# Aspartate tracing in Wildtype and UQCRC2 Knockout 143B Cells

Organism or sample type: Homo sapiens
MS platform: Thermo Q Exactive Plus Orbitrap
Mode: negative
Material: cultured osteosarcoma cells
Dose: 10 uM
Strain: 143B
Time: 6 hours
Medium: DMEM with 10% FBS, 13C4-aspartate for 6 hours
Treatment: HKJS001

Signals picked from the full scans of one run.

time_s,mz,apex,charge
727,108.020,3.4e4,-
727,231.014,2.8e4,-
727,118.008,2.7e4,-
728,157.129,7.1e4,-
728,122.035,3.8e4,-
728,133.051,3.2e4,-
728,91.930,3.1e4,-
728,157.111,2.5e4,-
728,99.080,2.3e4,-
730,150.055,2.4e4,-
731,157.115,6.2e4,-
731,286.013,3.5e4,-
731,109.064,2.4e4,-
733,91.021,2.6e5,-
733,294.831,1.4e5,1
733,125.899,5.2e4,-
733,116.933,3.9e4,-
733,88.002,3.4e4,-
733,137.890,3.0e4,-
733,78.965,2.5e4,-
733,93.030,2.4e4,-
734,400.762,3.6e4,1
734,334.797,3.4e4,-
734,153.054,2.5e4,-
736,176.894,5.1e4,-
736,338.795,5.0e4,-
736,337.796,4.8e4,-
736,108.020,3.4e4,-
736,198.923,2.6e4,-
736,214.926,2.4e4,-
737,99.924,1.6e5,-
737,184.097,2.9e4,-
737,110.974,2.8e4,-
737,270.888,2.7e4,-
737,152.070,2.6e4,-
739,160.891,6.4e4,-
739,157.116,6.0e4,-
739,195.138,2.8e4,-
739,170.899,2.4e4,-
739,340.795,5.6e4,1
740,105.044,3.8e4,-
740,339.796,3.5e4,-
740,139.039,2.3e4,-
742,350.860,5.9e4,-
742,150.066,3.0e4,-
742,147.066,3.0e4,-
742,175.061,2.6e4,-
742,273.891,2.4e4,-
743,145.097,2.6e5,-
743,134.035,4.9e4,-
743,158.892,4.0e4,-
743,113.034,3.0e4,-
743,136.995,2.7e4,-
743,127.050,2.4e4,-
744,237.870,2.5e5,-
744,157.129,6.2e4,-
744,118.931,3.9e4,-
744,165.054,3.2e4,-
746,318.848,3.2e4,-
746,153.054,2.4e4,-
747,98.023,2.1e5,-
747,236.870,1.5e5,-
747,162.892,9.2e4,-
747,97.064,2.6e4,-
747,149.059,2.5e4,-
749,129.054,2.6e5,-
749,159.893,5.4e4,-
749,161.893,4.3e4,-
749,99.007,3.8e4,-
749,132.899,3.2e4,-
749,116.933,3.2e4,-
749,191.107,2.9e4,-
750,239.871,1.5e5,-
750,144.065,4.2e4,-
750,197.154,3.6e4,-
750,134.959,3.5e4,-
750,105.054,2.6e4,-
750,128.070,2.4e4,-
752,234.871,2.4e5,-
752,139.006,3.9e4,-
752,164.894,3.7e4,-
752,109.028,3.7e4,-
752,137.096,3.0e4,-
752,186.157,2.5e4,-
752,97.039,2.5e4,-
752,130.058,2.3e4,-
752,238.869,2.6e5,-
752,242.872,1.4e5,-
753,156.894,5.7e4,-
753,313.185,2.7e4,-
753,120.044,2.7e4,-
753,316.847,2.4e4,-
755,203.088,8.4e4,-
755,265.057,6.0e4,-
755,157.129,5.8e4,-
755,154.061,3.1e4,-
755,243.081,2.8e4,-
755,172.969,2.6e4,-
755,156.138,2.6e4,-
756,125.899,5.1e4,-
756,105.018,3.2e4,-
756,132.029,2.9e4,-
756,150.055,2.7e4,-
756,164.115,2.7e4,-
756,137.890,2.4e4,-
756,156.907,2.4e4,-
758,265.044,4.6e4,-
758,215.128,4.4e4,-
758,122.060,2.3e4,-
758,139.039,2.3e4,-
759,130.040,5.5e4,-
759,105.044,4.7e4,-
759,175.061,4.1e4,-
759,115.919,3.7e4,-
759,133.086,2.4e4,-
760,116.933,3.8e4,-
760,147.066,3.5e4,-
760,179.055,3.0e4,-
760,143.034,2.7e4,-
762,110.023,2.5e5,-
762,170.081,4.6e4,-
762,443.941,2.5e4,-
762,91.930,2.5e4,-
763,111.007,1.9e5,-
763,306.065,9.4e4,1
763,342.031,6.4e4,-
763,233.030,3.7e4,-
763,173.008,3.1e4,-
763,127.014,2.7e4,-
764,462.003,3.0e4,-
764,449.943,2.6e4,-
765,216.050,9.1e4,-
765,284.041,8.4e4,1
765,196.061,5.4e4,-
765,445.941,4.8e4,-
765,444.942,4.4e4,-
765,159.526,3.9e4,-
765,125.899,3.6e4,-
765,139.006,3.6e4,-
765,217.853,3.5e4,-
765,153.054,3.1e4,-
765,149.059,2.9e4,-
765,211.169,2.6e4,-
765,323.072,5.4e4,-
765,440.021,4.7e4,-
765,305.061,3.6e4,-
765,424.000,2.4e4,-
766,324.075,1.1e5,1
766,447.941,6.5e4,-
766,440.008,5.6e4,1
766,358.018,4.7e4,-
766,441.943,4.6e4,-
766,364.026,3.9e4,-
766,461.990,3.6e4,-
766,446.942,3.0e4,-
766,72.008,2.6e4,-
768,145.051,2.5e5,-
768,98.023,2.0e5,-
768,83.024,1.9e5,-
768,148.050,1.8e5,-
768,131.035,1.5e5,-
768,122.035,1.5e5,-
768,134.035,1.5e5,-
768,120.055,1.3e5,-
768,163.061,1.3e5,-
768,136.050,1.3e5,-
768,91.029,1.3e5,-
768,121.051,1.2e5,-
768,157.050,1.2e5,-
768,118.040,1.2e5,-
768,133.051,1.1e5,-
768,92.024,1.0e5,-
768,105.044,9.5e4,-
768,147.066,8.4e4,-
768,162.066,8.1e4,-
768,189.077,6.9e4,-
768,149.046,6.7e4,-
768,108.019,6.6e4,-
768,172.061,6.2e4,-
768,82.040,6.0e4,-
768,125.034,5.8e4,-
768,119.024,5.3e4,-
768,81.044,5.3e4,-
768,201.077,4.7e4,-
768,110.035,4.7e4,-
768,146.071,4.6e4,-
768,154.061,3.5e4,-
768,417.993,3.5e4,-
768,126.055,3.5e4,-
768,364.013,3.2e4,-
768,78.965,2.8e4,-
768,113.034,2.5e4,-
768,135.055,2.5e4,-
768,151.050,2.5e4,-
768,228.088,2.4e4,-
768,295.831,2.3e4,-
768,441.984,2.3e4,-
768,342.044,2.5e5,1
768,663.115,2.8e4,-
769,75.993,2.8e4,-
